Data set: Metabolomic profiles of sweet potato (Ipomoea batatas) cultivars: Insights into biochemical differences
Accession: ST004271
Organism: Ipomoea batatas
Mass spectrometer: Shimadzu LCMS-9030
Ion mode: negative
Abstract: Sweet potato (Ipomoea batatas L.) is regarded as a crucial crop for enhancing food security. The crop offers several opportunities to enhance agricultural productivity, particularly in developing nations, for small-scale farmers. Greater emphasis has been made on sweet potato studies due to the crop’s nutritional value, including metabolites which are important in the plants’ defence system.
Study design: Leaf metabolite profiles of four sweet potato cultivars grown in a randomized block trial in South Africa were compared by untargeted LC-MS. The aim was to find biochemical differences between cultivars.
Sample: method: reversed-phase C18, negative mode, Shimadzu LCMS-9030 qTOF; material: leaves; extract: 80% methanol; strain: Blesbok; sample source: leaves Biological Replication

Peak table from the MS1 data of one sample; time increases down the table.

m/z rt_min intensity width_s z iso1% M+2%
262.9300 0.51 4.2e3 2 - - -
540.9023 0.52 4.6e3 2 - - -
386.9397 0.52 5.2e4 3 - - -
388.9381 0.52 2.7e4 3 1 30 17
472.9253 0.52 2.4e4 2 - - -
387.9409 0.52 2.4e4 3 - - -
474.9240 0.52 1.7e4 2 1 42 26
473.9266 0.52 1.4e4 2 - - -
500.9203 0.52 1.2e4 2 - - -
428.9189 0.52 1.2e4 3 1 42 27
502.9193 0.52 8.6e3 2 1 42 35
501.9214 0.52 6.8e3 2 - - -
360.9431 0.52 5.3e3 3 1 35 19
542.9009 0.52 4.5e3 2 - - -
514.9044 0.52 4.4e3 2 1 47 49
426.9203 0.53 1.6e4 3 - - -
427.9214 0.53 9.6e3 2 - - -
512.9053 0.53 4.8e3 2 - - -
359.9461 0.53 4.8e3 3 - - -
358.9446 0.53 8.7e3 3 - - -
556.8866 0.54 6.6e3 1 1 59 68
244.9639 0.54 1.9e4 3 - - -
246.9620 0.54 6.1e3 3 1 24 -
442.9058 0.54 5.8e3 1 1 46 65
272.9589 0.55 1.0e5 3 1 32 33
245.9652 0.55 6.4e3 3 - - -
554.8627 0.55 6.2e3 1 1 48 94
158.9782 0.55 2.2e4 4 1 14 17
440.8822 0.55 1.2e4 1 1 42 59
114.9884 0.55 4.4e3 4 - - -
317.0549 0.56 8.3e3 3 1 13 -
242.9400 0.56 8.0e3 1 1 15 23
326.9012 0.56 4.8e3 1 - - -
410.8633 0.56 4.3e3 1 1 27 41
461.1517 0.58 9.8e3 3 1 20 7
471.0763 0.58 5.8e3 2 1 21 15
387.1147 0.59 3.9e4 2 1 16 4
341.1093 0.59 2.0e4 2 1 14 -
179.0558 0.59 1.0e4 5 1 9 -
225.0615 0.59 4.2e3 6 - - -
451.1231 0.59 4.3e3 5 1 19 49
292.0078 0.60 1.4e4 2 1 11 11
421.0759 0.60 9.2e3 1 1 15 11
371.1198 0.60 7.1e3 1 1 15 -
215.0326 0.60 6.2e3 6 - - -
377.0860 0.60 3.1e4 4 1 13 34
191.0560 0.61 9.7e4 5 1 9 2
404.1050 0.61 9.5e4 3 1 14 4
533.1732 0.61 5.9e4 3 1 22 7
478.1420 0.61 9.6e3 4 1 17 8
383.0837 0.61 4.1e3 6 - - -
185.0219 0.62 7.2e3 9 - - -
383.1201 0.63 9.6e3 4 1 19 -
207.0510 0.63 5.0e3 5 - - -
527.1389 0.64 1.0e4 4 1 21 -
133.0138 0.64 2.3e4 6 1 7 -
115.0033 0.64 4.6e3 6 - - -
333.0625 0.67 4.5e3 5 1 17 -
173.0088 0.67 8.4e3 12 - - -
193.0245 0.67 3.9e3 10 - - -
362.9975 0.68 4.2e3 10 1 18 -
111.0083 0.70 2.8e4 10 - - -
458.9591 0.70 1.4e4 8 - - -
422.0066 0.70 4.8e3 7 - - -
688.9426 0.72 5.2e3 7 1 23 -
650.9866 0.72 4.7e3 6 1 24 22
191.0196 0.72 1.6e5 12 1 9 -
556.9293 0.72 4.0e3 7 1 18 28
442.9746 0.73 5.9e3 9 - - -
421.0032 0.73 3.3e4 8 - - -
405.0210 0.75 7.6e3 11 1 24 15
439.0786 0.79 7.2e3 16 1 16 -
431.1048 0.82 6.8e3 10 - - -
359.0986 0.90 4.6e3 20 - - -
371.0986 0.97 8.8e3 10 - - -
331.0672 1.00 4.2e3 7 1 19 -
341.0877 1.20 4.5e3 14 - - -
369.0830 1.28 4.7e3 20 - - -
301.0565 1.29 5.6e3 16 - - -
391.0441 1.33 4.1e3 19 1 25 14
707.1841 1.48 3.3e4 14 1 37 -
353.0882 1.50 3.1e5 18 1 20 -
729.1659 1.51 1.6e4 15 1 38 -
375.0700 1.52 2.3e4 20 - - -
355.0936 1.52 1.3e4 17 - - -
451.0577 1.52 7.0e3 18 - - -
376.0736 1.56 4.4e3 20 - - -
373.0334 1.68 5.0e3 8 - - -
447.1151 1.69 4.2e3 9 - - -
341.0881 1.71 1.6e4 13 - - -
137.0240 1.79 4.3e3 10 - - -
311.0774 1.91 1.5e4 14 - - -
533.1310 2.02 6.2e3 24 - - -
359.0775 2.03 1.5e4 16 - - -
339.0724 2.20 9.1e3 15 - - -
353.0881 2.28 2.9e4 16 1 19 -
369.0830 2.32 2.1e4 20 - - -
207.0509 2.33 5.8e3 14 - - -
370.0864 2.35 4.2e3 20 - - -
341.0881 2.86 1.6e4 8 1 20 -
411.9894 2.90 3.9e3 4 1 28 -
179.0347 2.91 1.1e5 11 - - -
135.0447 2.92 1.8e4 12 1 12 -
180.0381 2.93 1.1e4 10 - - -
421.0757 2.95 1.3e4 12 - - -
695.1844 2.96 4.4e3 11 1 39 -
707.3698 3.03 6.7e3 7 - - -
708.3719 3.07 4.4e3 3 - - -
708.3529 3.08 8.6e3 2 - - -
707.9640 3.11 3.9e3 2 - - -
730.1697 3.12 2.0e4 22 - - -
191.0150 3.12 8.6e3 22 - - -
729.1663 3.14 5.5e4 22 - - -
353.2102 3.16 6.5e3 18 - - -
707.3883 3.16 5.1e3 9 - - -
731.1717 3.17 6.1e3 22 - - -
707.1844 3.18 4.4e5 19 - - -
451.0599 3.18 1.4e4 21 - - -
760.0962 3.18 6.7e3 19 - - -
708.1877 3.19 1.9e5 17 1 28 -
353.0882 3.19 4.1e5 25 1 23 5
191.0559 3.19 5.8e4 22 1 9 -
727.1737 3.21 7.9e3 14 - - -
353.2329 3.22 5.0e3 18 - - -
708.3944 3.22 4.1e3 7 - - -
710.1928 3.22 1.2e4 16 - - -
658.1575 3.23 9.6e3 13 1 42 19
173.0453 3.23 4.5e3 17 1 11 -
705.1686 3.25 5.2e3 17 - - -
671.1665 3.25 4.8e3 10 - - -
708.3338 3.26 5.0e3 2 - - -
707.3705 3.29 6.9e3 3 - - -
708.3486 3.29 4.7e3 2 - - -
375.0701 3.33 8.8e3 11 - - -
707.3551 3.34 4.9e3 14 - - -
531.1151 3.35 4.0e3 7 - - -
421.0756 3.35 1.3e4 10 - - -
611.1627 3.35 6.1e3 5 - - -
399.0960 3.40 6.0e3 6 1 19 -
443.1928 3.41 6.8e3 4 1 24 -
427.0885 3.41 4.5e3 6 - - -
459.1516 3.42 4.8e3 7 - - -
341.0881 3.43 1.0e4 4 1 19 9
377.0553 3.46 1.0e4 4 - - -
465.0174 3.46 7.4e3 4 1 22 17
369.0830 3.47 1.1e4 4 1 22 -
543.0458 3.48 2.1e4 4 1 25 11
327.0522 3.49 4.7e3 4 1 15 -
595.1680 3.51 8.6e4 4 1 32 9
839.2067 3.51 6.5e3 4 1 40 17
305.0702 3.52 2.1e5 5 1 15 7
659.1658 3.52 9.6e3 4 1 37 17
681.1479 3.52 6.5e3 4 1 34 20
837.1937 3.53 8.3e3 10 1 49 -
707.1843 3.53 7.3e4 4 1 36 10
191.0559 3.53 2.1e4 5 - - -
375.0701 3.53 6.4e3 7 1 23 -
191.0141 3.53 5.7e3 5 - - -
729.1662 3.54 1.0e4 4 1 37 -
353.0882 3.54 2.9e5 5 1 18 4
663.1405 3.56 2.1e4 4 1 35 17
784.1516 3.56 7.2e3 5 1 34 10
711.1581 3.56 2.8e4 4 1 39 19
646.1788 3.57 4.7e3 8 - - -
313.0719 3.57 9.2e3 5 1 23 -
406.1656 3.58 1.2e4 5 - - -
659.2032 3.58 4.4e3 3 1 26 21
404.1503 3.58 5.0e3 5 - - -
677.1559 3.59 4.9e3 4 1 34 30
650.1528 3.59 4.7e3 4 1 55 27
891.1989 3.60 3.9e3 6 - - -
319.0861 3.60 5.4e3 5 - - -
337.0932 3.60 1.1e4 4 1 21 -
292.0828 3.61 2.2e4 6 - - -
533.1297 3.62 4.6e4 8 1 26 7
869.2161 3.63 2.8e4 9 1 44 16
434.1046 3.63 9.2e3 7 2 48 -
696.1664 3.63 1.2e4 10 - - -
273.0074 3.64 4.3e3 5 1 13 -
379.1613 3.64 1.1e4 4 - - -
467.1598 3.64 4.8e3 7 1 23 -
695.1629 3.64 3.4e4 10 - - -
531.2539 3.64 3.9e3 3 - - -
867.2008 3.65 1.0e4 12 1 53 -
387.1665 3.66 6.8e4 4 1 22 5
239.0594 3.68 1.0e4 4 1 12 8
771.1833 3.68 4.4e3 4 1 49 48
553.0977 3.68 4.8e3 4 1 34 -
531.1153 3.69 1.0e5 10 1 27 -
371.0983 3.69 6.3e3 4 1 19 -
837.2244 3.69 5.0e3 5 1 47 -
367.1038 3.69 1.9e4 5 1 20 4
835.2141 3.69 7.4e3 5 1 57 -
369.0827 3.70 4.5e3 4 1 22 -
365.1821 3.70 4.4e3 4 1 23 -
998.2168 3.70 4.4e3 11 - - -
303.0908 3.71 2.3e4 5 1 16 -
385.1144 3.71 7.5e3 4 1 23 -
625.1423 3.71 5.2e4 4 1 31 -
337.0932 3.72 1.2e4 4 - - -
409.5911 3.72 5.7e3 5 2 52 -
820.1894 3.72 6.7e4 4 1 40 17
842.1718 3.72 5.0e3 4 1 45 24
627.1480 3.72 4.5e3 4 1 23 -
431.1928 3.73 5.7e3 4 - - -
595.0773 3.73 1.8e4 5 1 30 17
469.0819 3.73 4.3e3 4 1 29 -
485.1304 3.74 6.0e3 3 1 27 24
395.1926 3.75 8.9e3 3 1 21 -
429.1407 3.75 7.5e3 3 1 23 -
547.1449 3.75 5.8e3 5 1 31 -
433.1136 3.75 8.6e3 4 - - -
661.1602 3.75 4.7e3 2 1 35 -
515.6227 3.76 1.4e4 3 - - -
514.1130 3.76 6.0e3 4 2 58 -
677.1735 3.76 4.2e3 4 - - -
498.1196 3.76 6.2e3 2 - - -
461.1665 3.76 4.1e3 2 1 23 -
693.1474 3.77 2.8e4 5 1 38 -
819.2193 3.77 1.2e4 2 - - -
537.1028 3.77 6.6e3 2 1 30 -
516.6250 3.78 5.0e3 2 - - -
515.1205 3.79 5.8e5 16 1 42 -
515.4144 3.79 4.7e3 10 - - -
821.2347 3.79 4.0e4 5 1 46 20
515.7622 3.79 4.6e3 4 - - -
353.0881 3.80 4.3e4 8 - - -
518.1291 3.80 9.8e3 12 - - -
515.9657 3.80 3.9e3 10 - - -
515.3239 3.80 4.8e3 3 - - -
515.5982 3.80 4.2e3 10 - - -
305.1065 3.81 9.1e3 6 - - -
354.0915 3.81 8.5e3 8 - - -
515.6518 3.81 5.2e3 10 - - -
191.0558 3.82 6.6e3 7 1 10 -
805.2035 3.84 3.2e4 5 - - -
627.0495 3.84 1.3e4 8 1 32 20
493.0997 3.84 4.2e3 5 - - -
897.1210 3.84 1.5e5 5 1 46 19
613.0934 3.84 1.2e4 13 - - -
557.0615 3.84 4.9e3 4 - - -
983.2877 3.84 4.0e3 6 1 42 27
806.2068 3.85 1.5e4 4 1 43 17
467.1600 3.85 5.2e3 5 1 23 -
380.9925 3.85 5.2e4 5 1 17 8
301.0355 3.86 1.4e4 4 - - -
353.0160 3.87 6.9e3 2 - - -
845.0892 3.87 5.7e3 4 1 40 21
516.2870 3.87 4.4e3 2 - - -
979.2171 3.87 1.1e4 4 1 47 16
516.2612 3.88 4.7e3 16 - - -
515.3544 3.89 3.9e3 2 - - -
989.2384 3.89 4.0e3 4 - - -
515.3239 3.89 5.1e3 3 - - -
517.1260 3.90 5.4e4 12 - - -
463.0889 3.90 4.0e4 6 1 24 6
515.2410 3.90 1.0e4 10 - - -
515.2961 3.90 8.2e3 10 - - -
515.7104 3.90 4.9e3 4 - - -
515.0079 3.90 4.2e3 5 - - -
473.1097 3.91 6.1e3 10 - - -
505.0996 3.91 6.3e3 5 1 30 10
921.2151 3.93 9.1e3 4 1 47 23
881.1261 3.93 3.0e4 4 1 44 20
695.1624 3.93 1.8e4 6 - - -
304.9797 3.93 7.4e3 5 1 14 -
405.0866 3.95 1.5e4 4 1 20 -
696.1660 3.95 6.7e3 6 - - -
353.0117 3.95 5.3e3 3 - - -
364.9977 3.95 3.1e4 5 - - -
371.1353 3.95 4.8e3 5 1 25 -
529.1361 3.96 1.1e4 7 1 34 -
967.1999 3.96 1.1e4 4 1 54 24
721.1786 3.96 6.4e3 4 1 48 -
161.0241 3.96 5.2e3 6 1 16 -
429.1441 3.96 4.2e3 5 - - -
725.2108 3.96 4.1e3 4 1 45 -
441.1442 3.97 7.6e3 4 1 20 12
366.0009 3.97 5.8e3 4 - - -
475.2193 3.97 3.9e3 8 1 29 -
451.0710 3.97 2.5e4 4 1 23 12
549.1989 3.97 1.8e4 6 1 33 -
133.0291 3.97 5.2e3 6 - - -
447.0938 3.97 2.0e4 5 1 25 7
671.1201 3.97 1.9e4 6 1 39 -
707.1632 3.97 6.3e3 10 1 46 -
193.0506 3.98 2.3e5 7 1 19 -
387.1096 3.98 5.9e3 5 1 23 -
499.1252 3.98 8.8e3 7 1 32 9
477.1047 3.98 5.4e3 6 - - -
263.0959 3.99 4.1e3 4 1 20 -
395.0084 3.99 8.0e3 5 1 19 12
335.0345 4.00 9.1e3 5 - - -
505.2644 4.00 6.5e3 8 - - -
265.0752 4.00 5.9e3 4 1 22 8
677.1527 4.02 4.6e4 6 1 41 11
709.1780 4.02 4.9e3 14 1 40 -
611.1786 4.02 4.7e3 6 - - -
515.2814 4.02 4.0e3 6 - - -
557.0618 4.03 5.5e3 5 1 24 -
483.1504 4.03 4.2e3 6 1 27 -
833.1988 4.04 1.5e4 4 1 47 31
537.1023 4.04 7.8e3 15 - - -
521.2610 4.05 5.3e3 6 - - -
317.0702 4.05 2.1e4 4 1 17 9
473.1462 4.06 1.0e4 5 1 29 -
549.2375 4.06 5.3e3 5 1 44 -
511.2193 4.07 7.7e3 5 1 33 12
803.2243 4.07 4.0e3 5 1 40 -
503.2506 4.07 3.8e4 4 1 29 -
635.2359 4.08 5.7e3 5 1 41 -
287.0960 4.08 4.8e3 5 1 18 -
419.1930 4.08 4.1e3 14 - - -
479.2508 4.08 3.9e3 8 1 30 -
429.1759 4.09 3.9e3 9 - - -
783.2194 4.10 1.7e4 4 1 42 26
515.2543 4.10 4.9e3 11 - - -
267.0908 4.10 6.1e4 5 1 12 -
519.1882 4.11 4.7e3 5 1 35 -
805.2400 4.11 2.1e4 4 1 44 26
445.1512 4.11 8.6e3 5 1 24 8
269.0883 4.11 4.1e3 4 - - -
289.1117 4.13 6.8e4 5 1 16 7
821.2715 4.13 1.4e4 3 1 47 25
531.1518 4.13 6.2e4 5 1 29 8
603.1766 4.13 1.4e4 5 1 34 -
799.2511 4.13 5.4e3 4 1 50 26
765.2093 4.13 5.4e3 5 - - -
911.1365 4.14 1.7e4 4 1 46 26
927.1679 4.14 1.4e4 3 1 43 23
487.1618 4.14 2.9e4 6 1 28 6
395.0084 4.15 1.8e5 5 1 19 8
315.0513 4.15 1.8e4 5 1 18 -
497.1674 4.16 1.2e4 5 1 26 8
314.9757 4.16 5.4e3 2 - - -
453.1776 4.17 5.9e3 6 - - -
603.2097 4.17 5.6e3 8 - - -
945.5980 4.18 5.1e3 4 1 53 22
967.6178 4.18 8.1e3 4 1 59 27
723.5043 4.19 8.4e4 5 1 42 11
557.1920 4.19 4.0e3 5 - - -
677.4984 4.20 4.5e3 4 1 42 -
509.1673 4.20 9.3e3 5 - - -
713.4756 4.21 2.7e4 5 1 46 42
577.2670 4.21 4.0e3 7 - - -
463.2552 4.21 4.3e3 15 1 27 -
505.2659 4.23 1.1e4 10 1 28 -
465.1776 4.23 5.3e3 6 1 31 -
663.2674 4.23 1.5e4 6 1 37 -
311.1173 4.23 8.9e3 5 1 17 9
619.2777 4.23 6.9e3 5 1 40 -
461.2399 4.23 6.3e3 19 - - -
436.1443 4.26 6.6e3 5 1 43 17
573.1625 4.27 6.4e3 5 1 41 -
619.2406 4.27 4.0e3 9 1 38 -
447.0010 4.27 3.9e3 5 - - -
379.0135 4.28 9.0e4 5 1 19 9
753.2465 4.31 1.4e4 5 1 42 19
579.2095 4.32 9.4e3 18 1 34 -
949.6730 4.32 3.2e4 5 1 57 20
939.6442 4.33 2.0e4 5 1 58 -
942.6456 4.33 4.7e3 5 - - -
535.2196 4.33 1.8e4 5 1 35 11
511.1832 4.33 4.2e3 5 1 34 -
349.0504 4.33 8.6e3 5 1 20 11
709.3450 4.33 4.2e3 7 1 49 -
317.1433 4.33 4.0e3 5 1 19 -
409.0242 4.34 6.8e3 6 1 23 -
375.2030 4.34 6.3e3 5 1 24 -
493.2286 4.37 7.3e3 5 1 27 -
434.2191 4.37 5.0e4 5 1 27 -
715.3000 4.37 6.3e3 5 - - -
759.2901 4.38 1.2e4 5 1 50 20
399.1795 4.39 7.1e3 6 - - -
395.1386 4.39 5.3e3 5 - - -
369.1689 4.41 9.7e3 7 - - -
665.2829 4.41 7.0e3 8 1 39 -
414.1598 4.42 1.5e4 6 - - -
445.2449 4.42 6.0e3 13 - - -
549.2354 4.43 4.1e3 5 1 38 -
415.1630 4.43 4.0e3 6 - - -
436.1436 4.45 3.9e3 6 1 40 -
475.2194 4.46 6.3e3 5 1 31 -
492.2974 4.48 6.8e3 5 1 43 9
487.2557 4.49 2.0e4 12 1 32 -
390.1928 4.50 4.8e3 5 1 27 -
403.1978 4.51 1.9e4 7 1 25 -
713.3620 4.51 5.9e3 6 - - -
361.1872 4.51 6.2e3 7 - - -
485.2399 4.53 6.3e3 7 - - -
327.2180 4.54 1.6e4 7 1 21 5
295.1223 4.55 1.3e4 5 1 15 -
414.1930 4.56 4.9e3 6 - - -
225.0719 4.58 4.9e3 5 - - -
561.2716 4.61 4.1e3 9 - - -
647.2722 4.62 1.4e4 9 1 39 -
591.2462 4.64 5.3e3 5 1 33 -
603.2825 4.64 5.3e3 10 1 35 18
713.3617 4.64 1.0e4 6 1 42 -
636.2395 4.64 4.4e3 5 - - -
